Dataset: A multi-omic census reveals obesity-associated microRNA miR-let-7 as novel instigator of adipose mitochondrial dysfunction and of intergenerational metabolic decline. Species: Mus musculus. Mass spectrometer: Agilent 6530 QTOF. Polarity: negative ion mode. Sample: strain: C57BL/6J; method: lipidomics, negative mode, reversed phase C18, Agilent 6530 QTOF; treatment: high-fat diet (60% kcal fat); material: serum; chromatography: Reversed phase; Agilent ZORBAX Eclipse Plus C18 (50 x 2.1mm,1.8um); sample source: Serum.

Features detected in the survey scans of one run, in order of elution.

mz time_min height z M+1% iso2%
337.226 8.35 1.5e3 - - -
409.310 8.35 1.4e3 - - -
736.680 8.37 3.6e3 1 52 -
477.464 8.37 2.7e3 1 36 -
669.004 8.38 1.5e3 - - -
253.030 8.38 1.4e3 - - -
440.999 8.38 1.4e3 - - -
504.999 8.38 1.4e3 - - -
423.136 8.38 1.4e3 - - -
499.169 8.38 1.3e3 - - -
1040.806 8.38 1.2e3 - - -
477.468 8.39 2.5e3 - - -
698.649 8.39 1.6e3 - - -
219.005 8.39 1.5e3 - - -
489.281 8.39 1.8e3 1 36 -
155.026 8.39 1.4e3 - - -
672.603 8.40 2.7e3 - - -
699.626 8.40 1.9e3 1 46 -
269.089 8.40 1.7e3 - - -
101.019 8.40 1.5e3 - - -
319.228 8.40 1.3e3 - - -
299.142 8.40 1.2e3 - - -
680.646 8.41 3.6e3 - - -
297.083 8.41 1.6e3 - - -
636.628 8.41 1.2e3 - - -
301.008 8.41 1.2e3 - - -
198.976 8.41 1.1e3 - - -
750.623 8.42 1.7e3 1 51 -
159.076 8.42 1.5e3 - - -
824.662 8.42 1.5e3 1 53 -
674.606 8.42 1.4e3 - - -
438.971 8.42 1.2e3 - - -
101.000 8.43 2.2e3 - - -
358.998 8.43 2.0e3 - - -
746.642 8.43 1.4e3 - - -
220.997 8.43 2.0e3 - - -
766.689 8.44 1.5e3 - - -
288.012 8.44 1.4e3 - - -
567.010 8.44 1.2e3 - - -
794.649 8.45 2.0e3 1 67 -
681.652 8.45 1.8e3 - - -
321.001 8.46 1.9e3 - - -
269.087 8.46 1.6e3 - - -
531.000 8.46 1.6e3 - - -
743.653 8.46 1.5e3 1 60 -
678.635 8.46 1.4e3 - - -
195.085 8.46 1.3e3 - - -
716.631 8.47 2.1e3 1 53 -
221.000 8.47 1.5e3 - - -
203.028 8.48 1.7e3 - - -
282.251 8.48 1.6e3 - - -
365.029 8.48 1.6e3 - - -
742.667 8.48 1.2e3 - - -
482.154 8.48 1.1e3 - - -
240.097 8.49 1.1e3 - - -
487.303 8.50 1.4e3 - - -
155.001 8.51 3.1e3 - - -
710.021 8.53 1.4e3 - - -
217.121 8.53 2.7e3 - - -
234.975 8.53 1.4e3 - - -
181.072 8.53 1.1e3 - - -
485.003 8.55 1.4e3 - - -
159.076 8.57 1.5e3 - - -
225.016 8.57 1.5e3 - - -
238.997 8.58 1.2e3 - - -
240.980 8.58 1.2e3 - - -
423.131 8.58 1.2e3 - - -
520.908 8.59 1.7e3 - - -
181.067 8.59 1.2e3 - - -
113.070 8.60 2.7e3 - - -
983.005 8.60 2.0e3 - - -
965.999 8.60 1.7e3 - - -
792.860 8.60 1.4e3 - - -
1036.999 8.60 1.2e3 - - -
100.999 8.61 2.1e3 - - -
449.000 8.61 1.8e3 - - -
417.034 8.61 1.4e3 - - -
531.005 8.61 1.3e3 - - -
284.989 8.61 1.2e3 - - -
523.003 8.61 1.1e3 - - -
403.119 8.62 1.3e3 - - -
297.083 8.63 1.4e3 - - -
447.033 8.63 1.3e3 - - -
203.026 8.63 1.3e3 - - -
160.060 8.63 1.3e3 - - -
240.098 8.63 1.2e3 - - -
415.305 8.64 1.4e3 - - -
138.020 8.64 1.4e3 - - -
159.076 8.65 1.6e3 - - -
269.087 8.65 1.6e3 - - -
202.029 8.65 1.4e3 - - -
750.693 8.65 1.1e3 1 65 -
485.007 8.66 1.5e3 - - -
1040.807 8.67 2.3e3 1 92 -
447.028 8.67 1.7e3 - - -
288.018 8.67 1.6e3 - - -
340.125 8.67 1.4e3 - - -
401.134 8.68 1.2e3 - - -
220.998 8.68 1.7e3 - - -
449.004 8.68 1.7e3 - - -
365.029 8.68 1.7e3 - - -
642.989 8.68 1.3e3 - - -
181.071 8.68 1.1e3 - - -
280.982 8.69 2.0e3 - - -
269.091 8.69 1.3e3 - - -
352.213 8.69 1.2e3 - - -
113.072 8.70 2.5e3 - - -
1042.821 8.70 1.7e3 1 72 -
277.184 8.70 1.6e3 - - -
1016.806 8.71 2.4e3 1 66 -
723.669 8.71 2.3e3 - - -
713.643 8.71 2.1e3 1 46 -
698.624 8.71 1.5e3 1 65 -
499.035 8.71 1.2e3 - - -
694.666 8.72 3.4e3 - - -
730.646 8.72 1.7e3 1 62 -
253.034 8.72 1.7e3 - - -
530.999 8.72 1.5e3 - - -
155.001 8.72 2.6e3 - - -
692.655 8.72 2.2e3 1 51 -
764.638 8.72 2.1e3 1 43 -
757.669 8.72 1.4e3 1 63 -
808.665 8.73 1.9e3 1 69 -
301.007 8.73 1.3e3 - - -
438.968 8.73 1.3e3 - - -
146.972 8.73 1.1e3 - - -
101.004 8.74 1.8e3 - - -
695.670 8.74 1.8e3 - - -
1043.831 8.74 1.2e3 1 61 -
780.705 8.75 2.1e3 1 63 31
605.003 8.75 1.3e3 - - -
337.232 8.75 1.2e3 - - -
302.997 8.75 1.1e3 - - -
613.003 8.76 1.9e3 - - -
1018.823 8.76 1.4e3 1 59 -
225.995 8.76 1.2e3 - - -
202.029 8.77 1.3e3 - - -
307.027 8.77 1.2e3 - - -
150.998 8.77 1.5e3 - - -
240.095 8.77 1.3e3 - - -
341.110 8.78 2.1e3 - - -
160.978 8.78 1.6e3 - - -
366.996 8.79 1.2e3 - - -
499.170 8.80 1.4e3 - - -
240.099 8.80 1.2e3 - - -
146.972 8.80 1.2e3 - - -
375.180 8.80 1.2e3 - - -
704.005 8.80 1.1e3 - - -
276.990 8.82 2.8e3 - - -
202.033 8.82 1.3e3 - - -
146.968 8.82 1.2e3 - - -
217.122 8.83 2.9e3 - - -
447.030 8.84 1.5e3 - - -
520.966 8.84 1.2e3 - - -
642.998 8.85 1.1e3 - - -
181.071 8.86 1.4e3 - - -
499.034 8.86 1.2e3 - - -
387.186 8.86 1.2e3 - - -
269.089 8.87 2.0e3 - - -
238.996 8.87 1.6e3 - - -
423.135 8.87 1.3e3 - - -
390.001 8.87 1.1e3 - - -
403.006 8.88 2.1e3 - - -
454.118 8.88 1.5e3 - - -
440.997 8.89 1.5e3 - - -
552.035 8.90 1.8e3 - - -
203.028 8.92 1.7e3 - - -
567.013 8.92 1.4e3 - - -
485.006 8.92 1.8e3 - - -
159.110 8.92 1.2e3 - - -
447.033 8.93 1.6e3 - - -
225.016 8.93 1.6e3 - - -
708.665 8.94 1.3e3 - - -
307.030 8.95 1.2e3 - - -
325.182 8.96 1.3e3 - - -
288.026 8.96 1.3e3 - - -
478.988 8.96 1.3e3 - - -
430.154 8.96 1.1e3 - - -
227.201 8.97 1.3e3 - - -
383.172 8.97 1.3e3 - - -
520.968 8.97 1.2e3 - - -
774.672 8.97 1.2e3 - - -
499.174 8.97 1.2e3 - - -
146.969 8.98 1.4e3 - - -
142.115 8.98 1.1e3 - - -
708.673 8.99 1.6e3 1 58 -
423.132 8.99 1.2e3 - - -
285.179 9.00 2.5e3 - - -
277.182 9.00 2.0e3 - - -
353.203 9.00 1.9e3 - - -
375.178 9.00 1.2e3 - - -
725.682 9.00 1.1e3 1 64 -
489.282 9.01 1.6e3 - - -
155.028 9.01 1.5e3 - - -
240.099 9.01 1.2e3 - - -
283.031 9.01 2.9e3 - - -
321.001 9.01 2.2e3 - - -
159.076 9.01 1.8e3 - - -
768.706 9.01 1.7e3 1 53 -
311.165 9.01 1.4e3 - - -
